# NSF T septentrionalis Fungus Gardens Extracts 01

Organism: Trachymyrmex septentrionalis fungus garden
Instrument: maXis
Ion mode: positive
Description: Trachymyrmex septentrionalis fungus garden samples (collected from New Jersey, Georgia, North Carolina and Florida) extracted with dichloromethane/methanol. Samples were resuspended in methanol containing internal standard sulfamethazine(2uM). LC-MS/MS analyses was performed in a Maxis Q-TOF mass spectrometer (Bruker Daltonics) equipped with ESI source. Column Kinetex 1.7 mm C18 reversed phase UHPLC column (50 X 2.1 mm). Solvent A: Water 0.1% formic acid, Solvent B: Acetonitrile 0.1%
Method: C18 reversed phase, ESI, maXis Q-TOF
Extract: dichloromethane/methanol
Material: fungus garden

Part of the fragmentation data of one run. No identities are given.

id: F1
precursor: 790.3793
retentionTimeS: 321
productMz: [387.1841, 267.1214, 409.1594, 388.1794, 184.0781, 186.1306, 268.1308, 649.1991, 314.1199, 462.6805, 389.2238, 281.0910, 314.9467, 269.1249, 435.2028, 319.1259, 613.9432, 313.1311]
i: [100, 95, 92, 32, 10, 9, 9, 9, 9, 8, 8, 7, 7, 7, 7, 7, 7, 7]

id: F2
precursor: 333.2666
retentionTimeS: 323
productMz: [240.2327, 331.2167, 241.2341, 249.1270, 183.1729, 313.2004, 238.2167, 270.0763, 199.1360, 261.2204, 292.9318, 280.2365, 228.9280, 275.0746, 285.1961, 243.0495]
i: [100, 27, 22, 15, 11, 8, 8, 8, 8, 7, 6, 6, 5, 5, 4, 3]

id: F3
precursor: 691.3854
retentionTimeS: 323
productMz: [207.0983, 177.0905, 283.1500, 208.1058, 223.1381, 239.1211, 329.1981, 253.1420, 269.1340, 210.1123, 241.2424, 389.1813, 556.1881, 237.1060, 366.1433, 517.1477, 240.2410, 393.0207]
i: [100, 82, 41, 32, 24, 22, 19, 16, 14, 13, 12, 11, 11, 11, 11, 11, 11, 11]

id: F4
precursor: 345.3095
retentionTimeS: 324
productMz: [284.2581, 266.2454, 239.1238, 285.2625, 240.1261, 270.0954, 267.2586, 303.1859, 242.0479, 178.0877, 315.1011, 209.1851, 213.0851, 327.2230, 240.2355, 340.0038]
i: [100, 29, 26, 16, 13, 12, 11, 10, 10, 10, 10, 9, 7, 6, 6, 4]

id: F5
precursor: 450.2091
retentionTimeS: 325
productMz: [390.1892, 450.2069, 391.1862, 330.1726, 188.1512, 331.1742, 246.0517, 431.1817, 303.8755, 312.1522, 242.9704, 178.0921, 227.0098, 332.1850, 397.1575, 175.0213, 377.0704, 315.1812]
i: [100, 45, 43, 33, 26, 24, 18, 18, 17, 16, 15, 15, 15, 15, 14, 14, 13, 13]

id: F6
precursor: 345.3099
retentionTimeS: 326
productMz: [284.2589, 266.2464, 285.2589, 267.2455, 240.1339, 215.0250, 286.1108, 210.2240, 239.1346, 260.1045, 268.2460, 209.1966, 207.0966, 255.1192, 223.0802, 281.1480, 240.2407, 214.9044]
i: [100, 70, 50, 23, 14, 12, 12, 9, 9, 9, 9, 9, 9, 8, 8, 7, 7, 6]

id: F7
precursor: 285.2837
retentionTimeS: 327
productMz: [240.2311, 242.8482, 229.0329, 254.2378, 265.9082, 220.9199, 239.1349, 215.2151, 242.2345, 234.0432, 251.1084]
i: [100, 16, 15, 12, 12, 12, 11, 11, 11, 9, 8]

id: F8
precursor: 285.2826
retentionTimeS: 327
productMz: [240.2300, 254.2504, 241.2345, 243.1752, 197.0828, 184.1662, 246.8774, 255.2541, 222.2140, 225.1195, 265.1470, 210.2201]
i: [100, 24, 16, 12, 11, 9, 7, 7, 7, 6, 5, 4]

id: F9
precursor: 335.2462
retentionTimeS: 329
productMz: [274.1932, 276.1890, 238.2153, 275.1974, 240.2280, 333.2144, 317.2136, 232.9265, 239.2219, 210.1844, 296.9518, 241.2280, 333.2633, 328.6997, 181.1519, 183.1951, 211.1177, 269.0281]
i: [100, 29, 16, 12, 7, 6, 6, 5, 5, 5, 5, 5, 5, 4, 4, 4, 4, 4]

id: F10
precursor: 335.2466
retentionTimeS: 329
productMz: [274.1917, 276.1897, 275.1983, 238.2200, 274.2343, 187.0852, 256.2603, 250.1233, 315.1414, 239.2141, 217.1299, 316.9782, 276.1456, 285.0940, 240.2311, 299.1986, 249.1622, 281.1958]
i: [100, 31, 26, 16, 7, 7, 6, 6, 6, 5, 5, 5, 5, 5, 5, 5, 5, 5]

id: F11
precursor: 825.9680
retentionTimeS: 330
productMz: [825.9667, 822.0159, 241.1419, 318.2223, 740.9785, 713.0343, 316.1601, 485.1926, 277.1430, 333.1572, 611.0992, 498.9579, 637.8841, 740.6848, 244.0949, 558.1846, 773.0826, 505.2373]
i: [100, 26, 11, 11, 11, 10, 10, 10, 9, 9, 9, 9, 9, 8, 8, 8, 8, 8]

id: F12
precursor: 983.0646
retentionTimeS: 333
productMz: [922.0098, 639.8742, 893.4269, 500.0925, 625.9249, 639.7920, 228.1841, 923.0830, 635.0013, 815.1133, 660.5503, 552.3105, 700.4340, 698.0037, 780.1351, 473.9744, 849.0370, 980.9484]
i: [100, 24, 23, 20, 19, 19, 19, 18, 18, 17, 17, 16, 16, 16, 16, 15, 15, 15]

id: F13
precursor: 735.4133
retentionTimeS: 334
productMz: [283.1539, 207.0957, 369.1702, 395.1487, 255.1682, 208.0929, 550.0380, 284.1541, 177.0919, 389.1767, 474.4026, 227.1403, 184.0742, 329.1947, 348.2986, 640.9872, 677.4119, 281.0834]
i: [100, 83, 21, 20, 19, 19, 19, 19, 18, 18, 18, 16, 16, 15, 15, 15, 15, 15]

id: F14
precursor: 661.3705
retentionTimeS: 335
productMz: [207.0992, 283.1498, 177.0882, 253.1401, 208.0987, 178.0937, 283.1887, 285.1551, 497.0582, 541.0646, 284.1555, 331.0973, 239.1212, 315.1731, 605.2948, 237.0767, 340.8963, 325.9967]
i: [100, 62, 50, 11, 5, 4, 3, 3, 3, 3, 2, 2, 2, 2, 2, 2, 2, 2]

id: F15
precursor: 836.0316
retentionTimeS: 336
productMz: [807.9900, 836.0237, 576.5026, 608.6889, 272.9231, 320.0255, 608.8298, 423.8616, 369.1150, 677.1965, 455.0470, 575.5245, 674.1525, 700.1816, 586.1230, 799.9174, 476.1994, 764.9681]
i: [100, 30, 24, 18, 17, 17, 16, 16, 16, 16, 15, 15, 15, 15, 14, 14, 13, 13]

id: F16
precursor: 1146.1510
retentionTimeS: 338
productMz: [943.9929, 945.0013, 225.1467, 944.9544, 556.9578, 226.1578, 379.9745, 897.0953, 178.0541, 1143.0168, 1120.4982, 928.8121, 460.8007, 675.1693, 226.1321, 258.9261, 668.0989, 269.2118]
i: [100, 11, 10, 9, 7, 7, 7, 7, 6, 6, 6, 5, 5, 5, 5, 5, 4, 4]

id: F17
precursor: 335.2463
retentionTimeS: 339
productMz: [274.1931, 276.1866, 277.1787, 275.2018, 176.0843, 272.1642, 335.2495, 173.1307, 205.9910, 234.0696, 317.1264, 261.1393, 235.1179, 202.0928, 317.1943, 230.8691]
i: [100, 44, 12, 12, 11, 9, 8, 7, 6, 6, 6, 5, 5, 4, 4, 3]

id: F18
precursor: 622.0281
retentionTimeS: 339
productMz: [263.1585, 380.0280, 484.1005, 306.0684, 245.1629, 410.1957, 379.1641, 579.2740, 603.6707, 519.1495, 574.9804, 395.1586, 268.8548, 393.2981, 417.1731, 414.8374, 564.9672, 563.0469]
i: [100, 85, 81, 80, 76, 75, 72, 70, 62, 61, 60, 59, 58, 58, 58, 56, 56, 56]

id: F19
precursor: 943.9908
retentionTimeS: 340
productMz: [943.9968, 279.0676, 270.9413, 480.4954, 244.0928, 433.4701, 687.0560, 608.8467, 499.9856, 707.8926, 212.9395, 814.0337, 711.4700, 514.8296, 673.1964, 309.9951, 350.7392, 422.0103]
i: [100, 17, 15, 11, 11, 10, 10, 10, 10, 9, 9, 9, 9, 8, 8, 8, 8, 8]

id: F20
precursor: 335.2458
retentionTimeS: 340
productMz: [274.1908, 275.1916, 276.1939, 210.1428, 220.1874, 219.1815, 246.1640, 256.2671, 318.2015, 274.9095, 251.1199, 242.1596, 266.2473, 313.1367, 280.2559, 295.1092]
i: [100, 34, 33, 13, 11, 11, 10, 10, 9, 9, 9, 8, 7, 7, 6, 3]

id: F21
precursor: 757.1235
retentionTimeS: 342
productMz: [314.1147, 296.1021, 199.0689, 413.1624, 233.1046, 431.1800, 409.1691, 315.1194, 232.0974, 432.1790, 184.0773, 286.1223, 675.1732, 182.0725, 278.8654, 298.1213, 331.1187, 575.5038]
i: [100, 73, 56, 56, 28, 26, 25, 23, 20, 20, 18, 16, 15, 15, 14, 13, 13, 13]

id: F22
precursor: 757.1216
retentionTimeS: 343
productMz: [199.0738, 314.1122, 298.1149, 413.1656, 296.1027, 431.1813, 232.1047, 713.9563, 233.1089, 409.1747, 369.1610, 297.1023, 299.1194, 711.9713, 440.0361, 575.5147, 569.0842, 184.0656]
i: [100, 88, 78, 73, 61, 39, 35, 32, 31, 27, 22, 22, 20, 20, 18, 18, 18, 17]

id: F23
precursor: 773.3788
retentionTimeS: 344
productMz: [331.1352, 388.1951, 387.1973, 409.1760, 332.1361, 175.0176, 763.8717, 463.0487, 486.0855, 322.0751, 286.1392, 430.8825, 665.2103, 244.8755, 535.4955, 500.1537, 260.9240, 411.2751]
i: [100, 72, 52, 36, 30, 25, 22, 21, 21, 21, 20, 20, 18, 18, 17, 17, 16, 16]

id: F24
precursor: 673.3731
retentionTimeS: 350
productMz: [207.0993, 437.1892, 177.0874, 208.1041, 283.1487, 284.1538, 305.2516, 213.1405, 396.0105, 434.7784, 326.8382, 223.1261, 449.0089, 632.8702, 279.2235, 323.2064, 523.0031, 562.8265]
i: [100, 63, 38, 33, 31, 22, 18, 18, 16, 15, 14, 14, 14, 14, 13, 13, 12, 12]

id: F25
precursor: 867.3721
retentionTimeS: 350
productMz: [453.1696, 437.1886, 435.1208, 800.9813, 344.2208, 605.0326, 573.0671, 331.0459, 450.8029, 454.1701, 389.0967, 563.8582, 492.1021, 662.9484, 301.9799, 599.2758, 701.0470, 758.8823]
i: [100, 24, 15, 13, 12, 12, 12, 12, 11, 11, 11, 11, 11, 10, 10, 10, 10, 10]

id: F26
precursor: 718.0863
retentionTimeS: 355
productMz: [411.2605, 397.2415, 312.1901, 437.2587, 326.2000, 345.7113, 227.1378, 479.7867, 413.2503, 707.4039, 331.1855, 370.1380, 433.1311, 536.2946, 320.6951, 671.3740, 311.1100, 635.8759]
i: [100, 74, 70, 38, 37, 27, 26, 26, 21, 20, 20, 20, 19, 18, 18, 18, 17, 17]

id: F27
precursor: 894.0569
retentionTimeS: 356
productMz: [777.4824, 395.2621, 878.5413, 778.4910, 396.2669, 692.4344, 779.4716, 805.9677, 879.5516, 693.7390, 694.4240, 705.1927, 700.4742, 795.0307, 801.5167, 736.0859, 483.1866, 560.5719]
i: [100, 54, 32, 31, 28, 27, 19, 16, 13, 12, 12, 11, 11, 11, 11, 11, 11, 11]

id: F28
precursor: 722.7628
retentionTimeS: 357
productMz: [411.2584, 326.2048, 227.1378, 479.7706, 312.1925, 536.2947, 380.7107, 623.3779, 480.7813, 592.8446, 199.1403, 412.2627, 635.3644, 428.2435, 228.1455, 444.2622, 524.3083, 593.8551]
i: [100, 40, 34, 25, 24, 20, 19, 18, 17, 15, 14, 14, 14, 13, 13, 12, 11, 11]

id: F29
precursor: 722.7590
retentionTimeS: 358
productMz: [411.2566, 326.2059, 312.1908, 479.7721, 437.2506, 412.2658, 227.1356, 199.1429, 470.7661, 536.2980, 635.3515, 653.3472, 380.7148, 590.2957, 636.3538, 438.2495, 437.7550, 671.3694]
i: [100, 76, 45, 43, 35, 25, 24, 23, 21, 21, 20, 20, 19, 18, 18, 17, 17, 16]

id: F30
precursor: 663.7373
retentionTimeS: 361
productMz: [411.2571, 455.2713, 326.2030, 312.1937, 327.2045, 428.2518, 455.7690, 242.1469, 527.3132, 412.2633, 399.2511, 581.3652, 511.8120, 555.3477, 496.3112, 172.1042, 602.2806, 410.2379]
i: [100, 94, 67, 49, 43, 42, 37, 35, 34, 34, 29, 26, 23, 22, 21, 19, 19, 19]

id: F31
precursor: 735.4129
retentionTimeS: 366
productMz: [411.2583, 312.1924, 313.2709, 486.7851, 387.7139, 326.2033, 487.7857, 412.2739, 403.1964, 619.3391, 403.2408, 550.2884, 555.3497, 227.1352, 537.2936, 667.3692, 487.2796, 696.3888]
i: [100, 78, 56, 50, 46, 44, 42, 42, 36, 36, 32, 31, 30, 30, 29, 27, 27, 25]

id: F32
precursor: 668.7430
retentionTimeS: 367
productMz: [411.2603, 326.2066, 455.2738, 412.2662, 312.1891, 527.3187, 581.3672, 398.7467, 227.1385, 623.3777, 327.2096, 428.2577, 410.2335, 456.2734, 511.8163, 455.7746, 555.3448, 509.3097]
i: [100, 76, 49, 39, 33, 22, 22, 22, 19, 18, 17, 17, 14, 12, 11, 11, 11, 10]

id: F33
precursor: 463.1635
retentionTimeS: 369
productMz: [351.0410, 407.1025, 275.0111, 352.0388, 408.1113, 265.1327, 284.2906, 463.1577, 345.9708, 195.0474, 235.0041, 289.9555, 314.3057, 339.3038, 372.2834, 189.0895, 399.0103, 397.3305]
i: [100, 34, 12, 11, 8, 5, 5, 4, 4, 4, 4, 4, 4, 4, 4, 4, 4, 4]

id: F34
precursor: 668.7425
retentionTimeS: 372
productMz: [326.2069, 411.2596, 462.2816, 541.3357, 462.7823, 312.1906, 412.2623, 424.2552, 227.1396, 442.2659, 405.7599, 327.2105, 199.1434, 542.3370, 623.3716, 581.3673, 524.3085, 369.2465]
i: [100, 96, 55, 32, 26, 25, 24, 23, 20, 20, 19, 18, 14, 14, 13, 13, 12, 11]

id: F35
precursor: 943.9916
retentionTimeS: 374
productMz: [943.9799, 325.1412, 617.2978, 467.1021, 545.3337, 381.0635, 523.0726, 573.1601, 816.9623, 249.9139, 371.1348, 357.1121, 754.5415, 926.4949, 355.1219, 895.4540, 882.9863, 357.1351]
i: [100, 20, 19, 12, 12, 11, 10, 10, 10, 10, 10, 9, 9, 9, 9, 9, 9, 9]

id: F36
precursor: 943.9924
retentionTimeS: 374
productMz: [943.9943, 451.1877, 483.0074, 826.3207, 741.7715, 861.0156, 885.3687, 567.3677, 600.8707, 375.2065, 536.5122, 599.5309, 624.0311, 684.0378, 184.0729, 400.0635, 697.4571, 373.2395]
i: [100, 20, 18, 16, 14, 13, 13, 13, 13, 12, 12, 12, 12, 12, 12, 11, 11, 11]

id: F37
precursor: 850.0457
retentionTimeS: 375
productMz: [808.0002, 808.9995, 809.0392, 575.5037, 363.2050, 750.0767, 810.0286, 707.0766, 503.9581, 723.0417, 549.6693, 325.1522, 850.0557, 485.8999, 785.0154, 543.3509, 483.2478, 830.7677]
i: [100, 17, 12, 5, 4, 4, 4, 4, 3, 3, 3, 3, 3, 3, 3, 3, 3, 3]

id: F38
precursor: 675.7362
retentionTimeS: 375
productMz: [326.2078, 411.2590, 462.2795, 442.2652, 541.3371, 424.2557, 312.1944, 462.7837, 412.2587, 327.2074, 405.7630, 227.1374, 542.3390, 325.1869, 397.2443, 561.3489, 519.3278, 256.1585]
i: [100, 95, 66, 44, 44, 38, 37, 31, 30, 29, 25, 24, 23, 20, 20, 18, 18, 17]

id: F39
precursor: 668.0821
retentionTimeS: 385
productMz: [411.2628, 541.3314, 462.2812, 395.2603, 462.7782, 312.1967, 326.2055, 327.2067, 406.2581, 405.7507, 424.2495, 310.2114, 227.1356, 581.3590, 369.2434, 442.2690, 412.2636, 582.3657]
i: [100, 64, 58, 54, 45, 36, 32, 30, 30, 28, 27, 26, 24, 23, 18, 18, 17, 17]

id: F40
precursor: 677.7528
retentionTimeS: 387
productMz: [411.2632, 326.2050, 555.3466, 312.1912, 412.7636, 270.1732, 412.2615, 227.1377, 463.2773, 462.2889, 327.2134, 595.3877, 541.3380, 424.2743, 369.2457, 515.3355, 425.2873, 325.1981]
i: [100, 72, 27, 23, 21, 18, 17, 17, 16, 16, 15, 14, 14, 14, 14, 13, 13, 12]

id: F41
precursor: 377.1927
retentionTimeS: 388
productMz: [184.1321, 189.0590, 264.0279, 341.1330, 323.2300, 375.2583, 354.0833, 229.1033, 290.1731, 257.0998, 339.1767, 185.1408, 238.0186]
i: [100, 15, 12, 12, 11, 11, 9, 8, 8, 7, 6, 5, 4]

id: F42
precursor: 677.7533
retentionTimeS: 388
productMz: [326.2078, 411.2588, 327.2117, 227.1404, 442.2630, 312.1893, 369.2491, 424.2555, 413.2590, 469.7918, 541.3303, 496.3134, 623.3754, 555.3492, 462.7824, 597.0496, 525.8384, 199.1428]
i: [100, 58, 44, 39, 35, 35, 30, 25, 23, 22, 22, 19, 19, 15, 14, 14, 13, 12]

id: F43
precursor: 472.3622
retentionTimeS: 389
productMz: [236.1484, 472.3669, 237.1476, 454.3494, 331.1351, 311.2660, 436.0590, 311.1965, 198.1453, 114.9499, 195.0047, 394.4097, 455.3513, 455.3910, 269.1402, 310.2257, 410.3704, 312.2607]
i: [100, 71, 25, 24, 12, 8, 8, 7, 7, 7, 6, 6, 6, 6, 6, 6, 5, 5]

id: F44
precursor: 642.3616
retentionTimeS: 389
productMz: [339.2883, 558.3157, 559.3229, 188.0900, 340.2902, 540.3064, 371.1638, 485.1711, 313.1674, 207.1070, 356.2141, 321.2768, 237.0938, 536.9683, 490.1639, 340.2172, 572.3224, 328.1501]
i: [100, 28, 25, 22, 17, 14, 11, 11, 10, 9, 9, 9, 8, 8, 8, 8, 8, 8]

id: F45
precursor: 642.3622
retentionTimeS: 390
productMz: [339.2885, 188.0924, 206.1037, 498.2526, 488.9938, 201.1253, 431.1930, 501.0947, 535.6973, 207.1072, 558.5027, 355.2442, 543.1883, 300.7984, 558.3447, 601.3524, 607.0353, 315.1965]
i: [100, 28, 23, 20, 18, 17, 17, 16, 16, 16, 15, 14, 14, 14, 14, 13, 13, 12]

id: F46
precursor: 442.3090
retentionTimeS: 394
productMz: [265.1564, 343.2033, 266.1645, 419.1754, 344.2084, 234.2874, 188.1141, 437.2067, 380.3041, 336.8687, 209.0928, 224.1125, 205.0977, 393.1277, 284.9758, 365.1473, 238.1282, 335.1778]
i: [100, 52, 25, 13, 12, 11, 9, 9, 7, 7, 7, 7, 6, 6, 6, 6, 6, 6]

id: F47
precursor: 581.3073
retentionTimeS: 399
productMz: [581.3052, 450.2279, 409.1614, 269.0465, 245.0024, 523.2975, 415.2296, 445.2954, 410.1723, 459.9888, 385.1749, 234.8710, 299.2604, 337.0991, 524.2781, 234.1212, 371.1646, 316.0392]
i: [100, 9, 7, 6, 6, 6, 5, 5, 5, 5, 5, 4, 4, 4, 4, 4, 4, 4]

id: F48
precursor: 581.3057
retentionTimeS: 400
productMz: [581.3035, 339.1565, 388.9303, 319.1494, 493.7331, 455.0722, 538.3455, 242.0337, 469.1906, 579.0108, 481.2586, 337.1764, 317.1715, 533.3265, 198.1392, 463.1913, 221.1340, 233.0711]
i: [100, 19, 16, 15, 14, 14, 13, 12, 12, 11, 11, 11, 11, 11, 10, 10, 10, 10]

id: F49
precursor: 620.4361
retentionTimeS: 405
productMz: [401.9068, 277.2111, 235.1355, 365.1342, 341.9140, 597.0093, 233.1887, 517.2902, 307.2593, 338.1523, 520.2991, 263.1090, 483.1161, 476.0497, 503.2625, 234.1886, 351.1302, 354.8041]
i: [100, 99, 84, 78, 63, 63, 62, 61, 60, 58, 56, 53, 53, 52, 52, 51, 51, 50]

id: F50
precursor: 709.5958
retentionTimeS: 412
productMz: [365.1384, 217.1977, 364.3632, 495.2466, 707.3790, 372.3419, 474.3824, 178.0560, 184.0732, 299.2748, 619.6230, 367.2495, 619.5443, 229.1900, 552.7911, 201.1614, 367.3271, 545.4767]
i: [100, 30, 19, 18, 18, 18, 18, 17, 16, 16, 16, 16, 15, 15, 15, 15, 15, 14]

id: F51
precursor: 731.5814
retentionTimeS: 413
productMz: [731.5746, 467.7193, 236.1455, 184.0731, 591.5491, 285.1492, 514.1890, 399.2036, 498.3765, 367.1530, 388.2443, 327.1890, 459.1538, 472.2671, 480.3812, 425.3295, 217.0843, 394.2035]
i: [100, 9, 8, 7, 7, 7, 7, 6, 6, 6, 6, 6, 6, 6, 6, 6, 5, 5]

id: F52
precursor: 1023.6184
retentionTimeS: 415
productMz: [569.3265, 821.5094, 838.5066, 839.5083, 822.5245, 470.2594, 312.1888, 452.2547, 680.4342, 411.2551, 570.3450, 736.4615, 441.2670, 754.4890, 471.2596, 753.4313, 852.2515, 412.2593]
i: [100, 85, 50, 43, 39, 25, 18, 17, 15, 13, 12, 11, 11, 10, 10, 9, 9, 9]

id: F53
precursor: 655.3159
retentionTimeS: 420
productMz: [543.1872, 369.1857, 599.2545, 181.0262, 283.1073, 313.1192, 600.2582, 227.0476, 184.0793, 371.1836, 284.1015, 370.1860, 231.0722, 225.0750, 227.1396, 354.1740, 653.3560, 314.1244]
i: [100, 57, 51, 24, 19, 19, 18, 18, 16, 12, 11, 10, 10, 9, 9, 9, 9, 9]

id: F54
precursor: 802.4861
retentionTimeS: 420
productMz: [411.2578, 637.3957, 722.4464, 552.3387, 326.2027, 623.3658, 496.3143, 387.2295, 723.4452, 453.2719, 454.2664, 467.2900, 681.4440, 708.4467, 496.8193, 624.3737, 538.3180, 709.4556]
i: [100, 84, 78, 46, 24, 23, 22, 20, 19, 19, 17, 13, 13, 12, 11, 11, 10, 10]

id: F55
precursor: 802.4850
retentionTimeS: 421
productMz: [411.2577, 708.4296, 326.2080, 623.3696, 722.4421, 453.2753, 327.2043, 637.3908, 723.4610, 387.2271, 412.2600, 439.2581, 552.3400, 525.3192, 539.3474, 495.2236, 793.4811, 581.3775]
i: [100, 78, 53, 42, 39, 31, 24, 24, 23, 21, 21, 20, 14, 13, 12, 12, 12, 12]

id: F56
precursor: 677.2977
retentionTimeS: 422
productMz: [677.2965, 319.2449, 217.0951, 350.0872, 184.0692, 353.1761, 302.1448, 473.2085, 427.0249, 560.1617, 290.9839, 510.3340, 510.9058, 537.3168, 637.6643, 185.0809, 356.1325, 534.1665]
i: [100, 13, 11, 9, 9, 8, 8, 8, 8, 7, 7, 7, 7, 7, 7, 7, 7, 7]

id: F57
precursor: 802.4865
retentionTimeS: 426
productMz: [411.2593, 722.4401, 453.2690, 637.3912, 623.3732, 723.4466, 412.2648, 708.4268, 326.2092, 552.3359, 354.2003, 638.3872, 595.3796, 581.3620, 497.3188, 496.3108, 724.4583, 312.1870]
i: [100, 56, 41, 39, 24, 22, 22, 20, 20, 15, 12, 10, 10, 10, 8, 8, 8, 7]

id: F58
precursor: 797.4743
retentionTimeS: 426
productMz: [326.2076, 411.2571, 453.2730, 502.4086, 637.3864, 722.4426, 412.2664, 413.2645, 708.4280, 512.3854, 354.2142, 227.1366, 312.1908, 241.1195, 779.6028, 745.2999, 794.3842, 355.2284]
i: [100, 73, 49, 46, 42, 41, 38, 29, 28, 27, 26, 24, 21, 21, 20, 20, 20, 19]

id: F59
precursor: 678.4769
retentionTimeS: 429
productMz: [291.2320, 247.2083, 184.0667, 391.7392, 209.1207, 384.0051, 675.4046, 661.8038, 331.1284, 349.2239, 353.2035, 209.0749, 562.3293, 292.2293, 495.0771, 661.4309, 363.1408, 350.3026]
i: [100, 58, 25, 20, 17, 16, 16, 16, 16, 15, 15, 14, 14, 14, 14, 14, 14, 13]

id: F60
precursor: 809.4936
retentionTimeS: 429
productMz: [411.2607, 736.4589, 651.4133, 722.4481, 326.2045, 496.3104, 566.3514, 467.2863, 581.3655, 623.3749, 723.4504, 652.4077, 737.4639, 638.3987, 637.3878, 582.3699, 227.1375, 453.2713]
i: [100, 79, 74, 50, 40, 38, 37, 36, 35, 32, 28, 27, 25, 22, 19, 18, 17, 17]

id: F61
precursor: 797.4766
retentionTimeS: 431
productMz: [326.2061, 411.2585, 637.3921, 552.3372, 412.2663, 327.2091, 722.4470, 312.1904, 623.3708, 453.2671, 624.3747, 467.2790, 524.3072, 497.3128, 368.2130, 387.2240, 227.1389, 515.1066]
i: [100, 95, 32, 31, 29, 27, 19, 17, 17, 15, 10, 9, 9, 9, 8, 8, 8, 8]

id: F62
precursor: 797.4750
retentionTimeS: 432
productMz: [326.2081, 411.2610, 453.2673, 637.3873, 496.3137, 623.3729, 312.1966, 184.0741, 552.3325, 397.2429, 638.3859, 789.2401, 552.3583, 752.3204, 452.1215, 256.0905, 340.2207, 467.2359]
i: [100, 97, 36, 31, 20, 17, 16, 14, 13, 13, 12, 12, 11, 11, 10, 10, 10, 10]

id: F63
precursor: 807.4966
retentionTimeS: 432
productMz: [326.2067, 411.2591, 453.2702, 637.3875, 552.3397, 368.2183, 722.4372, 496.3107, 553.3414, 638.3890, 312.1938, 454.2761, 467.2842, 327.2062, 412.2663, 510.3275, 723.4468, 425.2729]
i: [100, 96, 72, 65, 64, 35, 35, 34, 26, 26, 25, 25, 24, 22, 21, 17, 15, 14]

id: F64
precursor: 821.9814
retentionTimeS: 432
productMz: [819.4616, 637.3883, 722.4397, 453.2712, 552.3373, 820.4641, 723.4503, 807.4964, 638.3950, 808.5016, 411.2598, 805.4390, 496.3125, 368.2092, 467.2870, 651.4097, 737.4563, 736.4685]
i: [100, 67, 56, 43, 41, 33, 32, 24, 23, 22, 20, 17, 15, 15, 15, 14, 14, 14]

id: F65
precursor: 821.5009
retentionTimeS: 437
productMz: [453.2709, 326.2090, 819.4565, 637.3875, 454.2711, 411.2615, 354.2014, 722.4523, 638.3912, 552.3442, 510.3297, 327.2166, 312.1954, 199.1419, 553.3412, 241.1168, 723.4486, 412.2677]
i: [100, 81, 74, 68, 55, 48, 48, 34, 33, 31, 24, 20, 17, 16, 15, 14, 14, 14]

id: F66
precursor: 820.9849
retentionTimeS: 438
productMz: [453.2699, 819.4540, 411.2602, 552.3375, 326.2060, 354.2046, 637.3940, 454.2745, 510.3259, 425.2671, 255.1337, 312.1873, 722.4416, 638.3979, 723.4480, 412.2683, 327.2109, 467.2962]
i: [100, 71, 54, 49, 48, 45, 43, 36, 30, 28, 24, 23, 21, 21, 20, 19, 18, 16]

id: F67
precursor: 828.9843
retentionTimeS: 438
productMz: [819.4596, 722.4507, 637.3862, 453.2691, 821.4997, 184.0763, 820.4584, 825.9608, 627.8705, 684.4127, 736.4597, 326.2015, 651.4031, 552.3388, 576.5083, 822.5137, 553.3464, 627.3669]
i: [100, 64, 56, 49, 46, 33, 31, 31, 25, 25, 23, 22, 20, 19, 18, 17, 17, 17]

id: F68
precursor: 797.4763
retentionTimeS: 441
productMz: [411.2613, 326.2062, 327.2086, 387.2270, 412.2602, 524.3133, 623.3800, 722.4417, 184.0766, 227.1371, 525.3050, 298.2117, 199.1453, 236.1467, 453.2714, 413.2645, 694.5104, 724.4562]
i: [100, 72, 22, 17, 15, 10, 10, 8, 7, 6, 6, 6, 6, 4, 4, 4, 4, 3]

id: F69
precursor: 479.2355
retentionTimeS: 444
productMz: [263.1255, 310.1351, 385.2338, 310.9478, 432.2389, 449.4075, 199.1832, 463.2609, 265.0833, 207.0599, 350.1598, 205.0200, 285.1058, 290.1459, 265.1040, 333.2087, 317.1734, 241.9690]
i: [100, 60, 45, 19, 19, 18, 17, 14, 14, 13, 13, 12, 12, 12, 12, 12, 12, 12]

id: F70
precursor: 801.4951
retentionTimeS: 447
productMz: [411.2596, 467.2867, 651.4146, 412.2693, 736.4659, 496.3093, 371.2290, 722.4379, 637.3871, 326.2183, 368.2101, 453.2743, 706.4429, 581.3746, 395.2715, 797.3881, 799.4054, 798.4124]
i: [100, 42, 38, 32, 30, 28, 24, 23, 23, 19, 18, 18, 17, 17, 16, 16, 14, 13]

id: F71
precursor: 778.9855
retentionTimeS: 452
productMz: [411.2576, 467.2874, 184.0748, 326.2055, 736.4540, 651.4068, 776.6063, 652.4119, 566.3551, 760.6096, 693.9862, 623.3794, 595.3814, 368.2200, 510.3280, 761.6213, 270.1798, 468.2990]
i: [100, 84, 81, 53, 46, 34, 25, 24, 21, 20, 18, 18, 16, 16, 16, 12, 12, 11]

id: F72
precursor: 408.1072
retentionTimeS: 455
productMz: [242.1301, 408.1069, 241.1223, 227.1068, 284.0865, 391.3034, 225.0943, 302.0411, 194.0679, 207.2060, 346.0790, 263.2011, 276.1518, 336.2247, 361.2451, 251.1101, 221.1263, 167.9905]
i: [100, 90, 55, 36, 27, 22, 21, 18, 17, 17, 16, 15, 15, 15, 15, 14, 14, 13]

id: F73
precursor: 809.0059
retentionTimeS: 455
productMz: [411.2594, 467.2859, 736.4599, 326.2066, 651.4059, 412.2701, 368.2179, 596.3891, 468.2842, 652.4091, 510.3298, 566.3564, 737.4640, 595.3827, 511.3323, 327.2099, 371.2328, 184.0751]
i: [100, 74, 56, 54, 52, 39, 25, 23, 22, 22, 21, 20, 17, 17, 14, 14, 13, 13]

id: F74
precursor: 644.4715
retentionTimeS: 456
productMz: [644.4730, 474.3771, 406.2414, 236.1475, 475.3822, 407.2476, 626.4778, 388.2323, 627.4697, 389.2331, 269.1835, 392.1146, 380.9696, 237.1428, 488.2318, 524.3078, 485.3007, 502.2883]
i: [100, 29, 28, 16, 14, 7, 6, 6, 5, 4, 3, 3, 3, 3, 3, 3, 3, 3]
